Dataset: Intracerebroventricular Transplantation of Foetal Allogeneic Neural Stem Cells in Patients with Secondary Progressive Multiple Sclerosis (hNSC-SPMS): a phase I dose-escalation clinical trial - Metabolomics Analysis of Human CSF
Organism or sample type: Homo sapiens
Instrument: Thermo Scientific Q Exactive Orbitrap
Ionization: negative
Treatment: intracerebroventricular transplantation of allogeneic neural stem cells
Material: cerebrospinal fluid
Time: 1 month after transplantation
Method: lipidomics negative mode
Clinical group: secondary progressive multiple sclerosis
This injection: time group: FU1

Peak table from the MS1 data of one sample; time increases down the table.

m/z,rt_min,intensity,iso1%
262.156,4.12,9.0e3,-
214.108,4.12,8.9e3,-
403.000,4.12,7.9e3,-
208.098,4.12,7.9e3,-
475.383,4.13,1.2e4,-
197.118,4.13,8.4e3,-
132.056,4.13,6.3e3,-
152.082,4.14,1.0e4,-
279.233,4.14,8.6e3,-
225.160,4.14,1.6e4,-
169.086,4.14,1.2e4,-
131.070,4.14,9.4e3,-
524.112,4.14,7.3e3,-
1098.958,4.15,9.4e3,-
205.098,4.15,7.7e3,-
194.082,4.15,6.6e3,-
859.707,4.16,8.5e3,-
162.019,4.16,8.3e3,-
239.202,4.16,7.6e3,-
497.168,4.16,8.4e3,-
177.066,4.16,8.2e3,-
762.395,4.16,7.7e3,-
245.106,4.16,6.7e3,-
220.109,4.17,9.4e3,-
478.294,4.17,7.9e3,-
253.075,4.17,7.2e3,-
223.109,4.18,9.2e3,-
596.101,4.19,1.1e4,-
196.109,4.19,8.7e3,-
582.378,4.19,8.4e3,-
199.097,4.19,7.8e3,-
187.108,4.20,9.6e3,-
272.151,4.20,8.9e3,-
179.991,4.20,7.2e3,-
226.108,4.21,9.6e3,-
222.678,4.21,9.0e3,-
182.118,4.21,8.3e3,-
194.118,4.21,6.8e3,-
223.376,4.22,1.5e4,-
259.122,4.23,9.3e3,-
240.161,4.23,8.8e3,-
142.086,4.23,8.1e3,-
231.135,4.23,2.2e4,-
187.133,4.24,9.8e3,-
142.050,4.24,9.4e3,-
238.145,4.24,7.9e3,-
202.098,4.24,7.8e3,-
306.201,4.25,1.1e4,-
286.001,4.25,8.9e3,-
585.286,4.26,1.0e4,-
702.337,4.26,9.3e3,-
182.093,4.26,9.2e3,-
199.097,4.26,9.1e3,-
145.086,4.26,8.9e3,-
242.140,4.26,8.1e3,-
659.324,4.26,8.0e3,-
195.969,4.26,7.7e3,-
991.836,4.27,8.1e3,-
329.289,4.27,5.1e4,-
643.576,4.27,1.0e4,-
187.046,4.27,9.5e3,-
221.049,4.27,8.4e3,-
207.011,4.28,1.9e4,-
214.108,4.28,8.5e3,-
579.358,4.28,8.4e3,-
365.219,4.29,1.4e4,-
989.836,4.29,1.4e4,85
953.859,4.30,6.4e4,80
548.425,4.30,1.2e4,-
391.192,4.30,9.7e3,-
747.136,4.30,8.3e3,-
185.927,4.30,7.2e3,-
221.067,4.30,1.2e4,-
306.201,4.30,1.2e4,-
1016.854,4.30,1.1e4,-
695.300,4.30,8.9e3,-
214.189,4.30,8.9e3,-
146.866,4.30,7.4e3,-
218.043,4.30,6.9e3,-
407.266,4.31,5.0e4,-
179.071,4.31,8.2e3,-
194.082,4.31,6.8e3,-
211.953,4.32,2.6e4,-
512.362,4.32,9.4e3,-
497.168,4.32,9.4e3,-
203.059,4.32,8.8e3,-
390.313,4.33,1.1e5,13
278.188,4.33,1.8e4,-
535.406,4.33,1.6e4,-
471.300,4.33,1.5e4,-
279.233,4.33,1.3e4,-
1098.958,4.33,1.0e4,-
197.807,4.33,9.1e3,-
459.328,4.33,8.4e3,-
1013.880,4.33,8.2e3,-
467.287,4.34,3.5e4,-
443.243,4.34,2.3e4,-
453.272,4.34,1.2e4,-
206.093,4.34,1.1e4,-
215.129,4.34,9.5e3,-
225.186,4.34,8.7e3,-
289.033,4.34,7.6e3,-
270.146,4.34,7.2e3,-
305.198,4.34,8.6e4,-
375.294,4.34,5.6e4,27
155.910,4.34,4.4e4,-
449.295,4.34,1.1e4,-
357.014,4.34,1.0e4,-
165.939,4.34,8.7e3,-
198.839,4.34,7.9e3,-
239.077,4.35,5.2e4,-
455.202,4.35,1.4e4,-
340.204,4.35,1.1e4,-
582.105,4.35,1.0e4,-
162.842,4.35,1.0e4,-
719.150,4.35,9.8e3,-
445.240,4.35,9.7e3,-
239.202,4.35,9.2e3,-
205.997,4.35,8.4e3,-
209.093,4.35,8.2e3,-
157.907,4.36,3.6e4,-
195.933,4.36,2.6e4,-
573.110,4.36,2.1e4,48
365.164,4.36,2.0e4,-
365.266,4.36,1.9e4,-
408.268,4.36,1.5e4,-
485.004,4.36,1.3e4,-
391.306,4.36,1.3e4,-
1028.898,4.36,1.3e4,-
468.289,4.36,1.3e4,-
581.141,4.36,9.7e3,-
247.014,4.36,7.7e3,-
277.185,4.37,1.0e5,-
173.885,4.37,1.9e4,-
187.133,4.37,9.3e3,-
213.124,4.37,8.2e3,-
159.978,4.37,7.6e3,-
184.927,4.37,7.0e4,-
281.125,4.37,1.8e4,-
239.159,4.37,1.3e4,-
279.164,4.37,9.3e3,-
510.365,4.38,2.0e4,-
512.237,4.38,1.5e4,-
649.010,4.38,1.1e4,-
186.924,4.38,1.1e4,-
232.975,4.38,8.9e3,-
194.981,4.38,8.9e3,-
364.989,4.38,7.0e3,-
179.955,4.39,3.3e4,-
171.888,4.39,2.7e4,-
305.216,4.39,2.6e4,-
469.030,4.39,1.9e4,-
200.904,4.39,1.8e4,-
282.252,4.39,1.3e4,-
490.254,4.39,9.4e3,-
298.157,4.39,8.9e3,-
339.200,4.39,5.0e4,-
227.108,4.39,4.5e4,-
500.091,4.39,2.5e4,-
152.936,4.39,2.0e4,-
302.148,4.39,1.6e4,-
1097.956,4.39,1.3e4,-
330.023,4.39,9.0e3,-
213.113,4.39,8.7e3,-
222.952,4.40,1.7e4,-
292.204,4.40,1.4e4,-
285.271,4.40,1.2e4,-
167.019,4.40,7.5e3,-
306.939,4.40,6.7e3,-
464.238,4.41,1.3e4,-
177.017,4.41,8.8e3,-
449.295,4.41,8.5e3,-
597.101,4.41,8.1e3,-
208.109,4.41,7.7e3,-
194.093,4.41,7.3e3,-
438.826,4.41,7.2e3,-
526.253,4.41,6.1e4,-
206.974,4.41,3.7e4,-
511.234,4.41,3.5e4,-
453.206,4.41,3.3e4,31
572.113,4.41,1.9e4,-
168.913,4.41,1.4e4,-
479.256,4.41,1.3e4,-
425.277,4.41,1.0e4,-
243.053,4.41,9.2e3,-
210.931,4.41,7.5e3,-
311.169,4.42,9.2e4,-
501.206,4.42,3.8e4,-
166.993,4.42,3.6e4,-
704.599,4.42,1.1e4,-
702.337,4.42,1.0e4,-
197.118,4.42,9.5e3,-
347.974,4.42,8.8e3,-
227.973,4.42,8.7e3,-
161.913,4.42,8.2e3,-
219.175,4.42,6.9e3,-
235.974,4.43,6.6e4,-
293.180,4.43,2.5e4,-
414.159,4.43,1.5e4,-
475.383,4.43,1.0e4,-
